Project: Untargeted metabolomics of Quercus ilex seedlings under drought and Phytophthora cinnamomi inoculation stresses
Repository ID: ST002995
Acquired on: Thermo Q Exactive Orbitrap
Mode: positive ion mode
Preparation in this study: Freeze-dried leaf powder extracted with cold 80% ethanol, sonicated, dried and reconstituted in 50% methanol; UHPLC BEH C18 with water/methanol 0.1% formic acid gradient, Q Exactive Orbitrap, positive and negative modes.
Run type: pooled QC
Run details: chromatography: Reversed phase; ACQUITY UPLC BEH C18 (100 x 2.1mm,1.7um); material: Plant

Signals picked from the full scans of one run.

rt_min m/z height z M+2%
0.36 132.958 3.8e6 - -
0.36 104.963 3.7e6 - -
0.36 184.985 3.5e6 1 38
0.36 196.003 3.3e6 - -
0.36 161.969 3.3e6 - -
0.36 150.969 2.6e6 - -
0.36 167.971 2.6e6 - -
0.36 175.985 2.5e6 1 43
0.36 116.972 1.8e6 - -
0.36 118.979 1.8e6 - -
0.36 164.984 1.6e6 - -
0.37 191.972 4.4e6 - -
0.37 141.958 3.2e6 - -
0.37 205.987 1.4e6 - -
0.37 159.969 1.4e6 - -
0.38 86.992 7.3e6 - -
0.38 190.989 1.6e6 - -
0.38 184.969 1.1e7 - -
0.38 121.007 9.1e6 - -
0.38 139.018 6.3e6 - -
0.38 202.980 4.4e6 - -
0.38 121.022 4.1e6 - -
0.38 93.013 4.0e6 - -
0.38 170.990 3.8e6 - -
0.38 216.996 3.7e6 - -
0.38 153.033 3.6e6 - -
0.38 167.013 3.5e6 - -
0.38 156.974 2.1e6 - -
0.38 185.006 2.1e6 - -
0.38 186.967 2.1e6 - -
0.38 163.018 1.9e6 - -
0.38 181.028 1.9e6 - -
0.38 135.023 1.9e6 - -
0.38 200.982 1.5e6 - -
0.39 125.986 1.2e7 - -
0.39 300.986 1.5e6 - -
0.39 284.970 4.1e6 1 36
0.39 206.993 3.6e6 - -
0.39 270.955 2.4e6 - -
0.39 122.081 1.7e6 - -
0.39 235.946 1.6e6 - -
0.40 100.024 1.1e7 - -
0.40 192.977 3.3e6 - -
0.40 149.972 1.2e7 - -
0.40 124.014 1.1e7 - -
0.40 115.988 5.5e6 - -
0.40 382.928 4.3e6 - -
0.40 162.030 3.6e6 - -
0.40 174.061 3.3e6 - -
0.40 70.998 2.5e6 - -
0.40 262.992 2.4e6 - -
0.40 152.036 1.9e6 - -
0.40 177.007 1.7e6 - -
0.40 250.974 1.4e6 - -
0.40 83.014 1.3e6 - -
0.41 286.958 1.2e7 - -
0.41 152.046 9.5e6 1 -
0.41 129.003 8.3e6 1 23
0.41 73.013 7.0e6 - -
0.41 82.014 6.7e6 - -
0.41 115.024 6.1e6 - -
0.41 92.025 5.7e6 - -
0.41 152.009 5.6e6 - -
0.41 236.994 5.2e6 - -
0.41 93.021 4.3e6 - -
0.41 173.066 3.7e6 - -
0.41 402.936 3.6e6 1 -
0.41 231.035 3.6e6 - -
0.41 401.939 3.5e6 - -
0.41 269.948 3.4e6 - -
0.41 258.013 2.9e6 - -
0.41 118.407 2.8e6 - -
0.41 118.035 2.7e6 - -
0.41 77.008 2.7e6 - -
0.41 314.953 2.5e6 - -
0.41 301.975 2.4e6 - -
0.41 302.971 2.4e6 - -
0.41 124.024 2.4e6 - -
0.41 88.952 2.3e6 - -
0.41 119.634 2.0e6 - -
0.41 138.991 2.0e6 - -
0.41 205.004 1.7e6 - -
0.41 188.040 1.6e6 - -
0.41 240.917 1.6e6 - -
0.41 470.911 1.5e6 - -
0.41 260.994 1.5e6 - -
0.41 177.967 1.5e6 - -
0.41 124.973 1.4e6 - -
0.41 284.925 1.4e6 - -
0.41 118.405 1.3e6 - -
0.41 512.886 1.3e6 - -
0.41 234.961 1.2e7 1 13
0.41 160.045 1.1e7 1 14
0.41 143.997 1.1e7 - -
0.41 256.015 8.5e6 - -
0.41 117.946 8.2e6 - -
0.41 223.989 8.2e6 1 23
0.41 198.940 7.6e6 - -
0.41 268.947 7.5e6 - -
0.41 70.979 7.2e6 - -
0.41 163.987 7.1e6 - -
0.41 166.025 6.8e6 1 -
0.41 245.941 6.7e6 1 18
0.41 158.972 6.3e6 - -
0.41 231.926 6.1e6 - -
0.41 159.050 6.1e6 - -
0.41 263.952 6.0e6 1 18
0.41 400.938 5.6e6 - -
0.41 287.959 5.4e6 - -
0.41 288.955 5.3e6 1 17
0.41 109.034 4.8e6 - -
0.41 414.954 4.8e6 1 56
0.41 184.960 4.0e6 - -
0.41 222.978 3.7e6 - -
0.41 172.988 3.5e6 - -
0.41 144.981 3.5e6 - -
0.41 106.963 3.4e6 - -
0.41 183.963 3.3e6 - -
0.41 398.905 3.2e6 - -
0.41 257.016 3.2e6 - -
0.41 383.928 2.9e6 - -
0.41 166.986 2.9e6 - -
0.41 496.908 2.9e6 - -
0.41 170.030 2.9e6 - -
0.41 231.966 2.8e6 - -
0.41 119.636 2.7e6 - -
0.41 171.991 2.5e6 - -
0.41 344.946 2.4e6 - -
0.41 239.966 2.4e6 - -
0.41 272.952 2.3e6 - -
0.41 254.942 2.2e6 - -
0.41 181.002 2.1e6 - -
0.41 138.989 2.0e6 - -
0.41 328.969 2.0e6 - -
0.41 497.909 1.9e6 - -
0.41 277.968 1.9e6 - -
0.41 498.907 1.8e6 - -
0.41 108.962 1.8e6 - -
0.41 84.011 1.8e6 - -
0.41 304.969 1.7e6 - -
0.41 204.968 1.7e6 - -
0.41 132.311 1.6e6 - -
0.41 208.989 1.6e6 - -
0.41 133.763 1.6e6 - -
0.41 251.010 1.6e6 - -
0.41 346.979 1.6e6 - -
0.41 499.907 1.6e6 - -
0.41 261.045 1.5e6 - -
0.41 399.907 1.4e6 - -
0.41 256.930 1.3e6 - -
0.41 332.928 1.3e6 - -
0.41 175.045 1.3e6 - -
0.42 153.042 1.1e7 - -
0.42 248.976 1.0e7 1 -
0.42 300.974 5.2e6 - -
0.42 249.936 4.8e6 1 -
0.42 135.956 4.1e6 - -
0.42 127.034 4.0e6 - -
0.42 174.024 3.8e6 - -
0.42 181.037 3.4e6 - -
0.42 330.931 3.3e6 - -
0.42 156.050 3.1e6 - -
0.42 141.014 2.9e6 - -
0.42 270.945 2.8e6 - -
0.42 251.160 2.7e6 - -
0.42 312.920 2.2e6 - -
0.42 384.925 2.2e6 - -
0.42 332.963 2.0e6 - -
0.42 468.913 1.5e6 - -
0.42 89.107 1.5e6 - -
0.42 112.967 1.5e6 - -
0.42 410.923 1.4e6 - -
0.42 400.903 1.4e6 - -
0.42 130.086 7.1e6 - -
0.42 155.029 2.2e6 - -
0.42 318.984 1.4e6 - -
0.43 199.108 2.5e6 - -
0.43 304.892 1.2e7 - -
0.43 236.904 7.5e6 - -
0.43 204.957 5.7e6 - -
0.43 189.159 4.7e6 - -
0.43 322.863 4.4e6 - -
0.43 220.930 3.8e6 - -
0.43 272.944 2.7e6 - -
0.43 238.902 2.6e6 - -
0.43 228.909 2.1e6 - -
0.43 154.980 2.0e6 - -
0.43 164.074 1.7e6 - -
0.43 168.995 1.5e6 - -
0.44 266.159 1.2e7 1 -
0.44 235.056 9.4e6 - -
0.44 251.030 8.5e6 - -
0.44 288.918 7.6e6 - -
0.44 372.879 4.3e6 - -
0.44 388.853 3.7e6 - -
0.44 306.890 3.4e6 - -
0.44 158.964 3.4e6 - -
0.44 219.083 3.2e6 - -
0.44 356.905 2.6e6 - -
0.44 290.916 1.6e6 - -
0.44 197.101 9.1e6 1 -
0.44 342.860 6.7e6 - -
0.44 326.886 5.9e6 - -
0.44 226.951 5.1e6 - -
0.44 218.042 2.7e6 - -
0.44 103.607 1.8e6 - -
0.44 262.068 1.7e6 - -
0.45 192.998 1.2e7 - -
0.45 249.045 1.0e7 - -
0.45 208.972 7.4e6 - -
0.45 177.024 5.6e6 - -
0.45 225.034 5.0e6 - -
0.45 196.878 3.0e6 - -
0.45 180.904 2.6e6 - -
0.46 233.050 8.3e6 - -
0.46 158.922 3.3e6 - -
0.46 174.896 2.7e6 - -
0.46 171.084 1.2e7 - -
0.46 274.089 1.1e7 2 -
0.46 185.032 6.0e6 - -
0.46 169.058 5.6e6 - -
0.46 176.116 5.1e6 - -
0.46 224.112 4.4e6 - -
0.46 282.087 3.9e6 2 -
0.46 309.058 3.2e6 - -
0.46 164.128 2.0e6 - -
0.46 103.606 1.8e6 - -
0.46 158.092 1.7e6 - -
0.46 173.014 1.4e6 - -
0.47 337.171 9.7e6 1 -
0.47 189.037 7.6e6 - -
0.47 351.147 7.1e6 - -
0.47 122.081 7.0e6 - -
0.47 335.152 6.4e6 - -
0.47 87.055 6.0e6 - -
0.47 254.123 5.6e6 - -
0.47 221.042 5.2e6 - -
0.47 258.144 4.2e6 - -
0.47 86.060 4.1e6 - -
0.47 293.084 3.8e6 - -
0.47 455.115 2.9e6 - -
0.47 235.021 2.9e6 - -
0.47 88.039 2.9e6 - -
0.47 74.023 2.5e6 - -
0.47 152.091 2.3e6 - -
0.47 110.071 1.9e6 - -
0.47 385.092 1.7e6 - -
0.47 240.107 1.6e6 - -
0.47 76.039 1.6e6 - -
0.47 181.070 1.2e7 - -
0.47 270.118 1.1e7 - -
0.47 132.065 1.1e7 - -
0.47 84.044 9.6e6 - -
0.47 176.103 8.3e6 - -
0.47 261.058 5.7e6 - -
0.47 159.076 4.9e6 - -
0.47 439.142 4.6e6 - -
0.47 225.015 4.4e6 - -
0.47 213.096 4.2e6 - -
0.47 304.150 3.8e6 - -
0.47 275.123 3.6e6 - -
0.47 258.110 3.6e6 - -
0.47 74.060 3.4e6 - -
0.47 277.032 3.3e6 - -
0.47 289.103 3.3e6 - -
0.47 221.113 2.8e6 - -
0.47 300.128 2.8e6 - -
0.47 259.092 2.8e6 - -
0.47 250.164 2.7e6 - -
0.47 70.037 2.5e6 - -
0.47 345.139 2.4e6 - -
0.47 343.123 2.4e6 - -
0.47 459.181 2.1e6 - -
0.47 118.061 1.4e6 - -
0.47 191.066 1.4e6 - -
0.48 192.086 1.2e7 1 -
0.48 87.044 1.1e7 - -
0.48 164.091 1.1e7 - -
0.48 252.107 1.1e7 - -
0.48 360.149 1.1e7 - -
0.48 337.110 9.6e6 - -
0.48 289.091 8.9e6 - -
0.48 183.086 7.4e6 - -
0.48 73.028 6.5e6 - -
0.48 81.033 5.9e6 - -
0.48 234.097 5.7e6 - -
0.48 149.044 5.5e6 - -
0.48 143.070 5.5e6 - -
0.48 202.071 5.2e6 - -
0.48 225.108 5.1e6 - -
0.48 475.176 4.9e6 - -
0.48 141.066 4.9e6 - -
0.48 291.107 4.8e6 - -
0.48 307.101 4.7e6 - -
0.48 527.157 4.6e6 - -
0.48 476.160 4.4e6 - -
0.48 271.081 4.3e6 - -
0.48 490.176 3.8e6 - -
0.48 277.103 3.7e6 - -
0.48 342.139 3.7e6 - -
0.48 344.155 3.7e6 - -
0.48 223.081 3.4e6 - -
0.48 125.059 3.4e6 - -
0.48 257.113 3.3e6 - -
0.48 273.097 2.7e6 - -
0.48 169.049 2.7e6 - -
0.48 185.044 2.5e6 - -
0.48 432.170 2.3e6 - -
0.48 167.034 2.2e6 - -
0.48 543.131 2.1e6 - -
0.48 279.118 2.1e6 - -
0.48 194.102 2.1e6 - -
0.48 474.181 1.9e6 - -
0.48 247.081 1.9e6 - -
0.48 460.165 1.8e6 - -
0.48 296.097 1.8e6 - -
0.48 489.181 1.7e6 - -
0.48 265.103 1.6e6 - -
0.48 462.181 1.5e6 - -
0.48 285.063 1.4e6 - -
0.48 195.086 1.4e6 - -
0.48 414.045 1.3e6 - -
0.48 124.039 1.2e7 - -
0.48 395.115 1.2e7 - -
0.48 307.042 1.1e7 - -
0.48 115.039 1.1e7 - -
0.48 379.121 1.0e7 - -
0.48 191.102 1.0e7 - -
0.48 113.071 7.6e6 - -
0.48 255.097 7.5e6 1 -
0.48 277.089 7.3e6 - -
0.48 305.134 7.3e6 - -
0.48 153.076 7.2e6 - -
0.48 113.023 6.6e6 - -
0.48 132.077 5.9e6 - -
0.48 272.087 5.8e6 - -
0.48 93.054 5.6e6 - -
0.48 264.107 5.0e6 - -
0.48 123.055 4.8e6 - -
0.48 205.082 3.5e6 - -
0.48 105.054 3.5e6 - -
0.48 178.071 3.4e6 - -
0.48 250.092 3.4e6 - -
0.48 128.070 3.2e6 - -
0.48 335.094 3.1e6 - -
0.48 292.102 2.8e6 - -
0.48 141.054 2.6e6 - -
0.48 123.065 2.5e6 - -
0.48 228.107 2.5e6 - -
0.48 179.055 2.3e6 - -
0.48 91.039 2.3e6 - -
0.48 236.113 2.2e6 - -
0.48 208.081 2.1e6 - -
0.48 273.064 2.1e6 - -
0.48 161.044 1.9e6 - -
0.48 190.071 1.3e6 - -
0.48 235.092 1.3e6 - -
0.49 264.071 7.6e6 - -
0.49 357.139 6.8e6 - -
0.49 141.018 5.0e6 - -
0.49 159.029 4.7e6 - -
0.49 296.134 3.8e6 - -
0.49 110.060 2.8e6 - -
0.49 144.065 2.7e6 - -
0.49 458.186 2.5e6 - -
0.49 384.150 1.9e6 - -
0.49 256.081 1.2e7 1 -
0.49 407.115 9.5e6 1 -
0.49 131.118 7.3e6 - -
0.49 308.134 6.8e6 - -
0.49 302.134 6.7e6 - -
0.49 291.129 6.5e6 - -
0.49 229.082 6.4e6 - -
0.49 385.134 5.5e6 - -
0.49 253.103 5.0e6 - -
0.49 103.039 4.8e6 - -
0.49 174.039 3.8e6 - -
0.49 162.112 3.5e6 - -
0.49 287.079 3.4e6 - -
0.49 194.138 3.2e6 - -
0.49 114.091 3.0e6 - -
0.49 199.071 2.7e6 - -
0.49 349.171 2.5e6 - -
0.49 177.039 2.4e6 - -
0.49 414.196 2.1e6 - -
0.49 75.044 1.8e6 - -
0.49 257.069 1.8e6 - -
0.49 326.144 1.6e6 - -
0.49 260.113 1.6e6 - -
0.49 201.087 1.5e6 - -
0.49 208.117 1.4e6 - -
0.49 168.065 1.4e6 - -
0.49 442.192 1.4e6 - -
0.50 206.102 1.2e7 1 -
0.50 146.045 1.2e7 - -
0.50 149.081 8.4e6 - -
0.50 113.059 8.3e6 - -
0.50 306.093 7.3e6 1 -
0.50 259.128 6.6e6 - -
0.50 150.077 6.3e6 - -
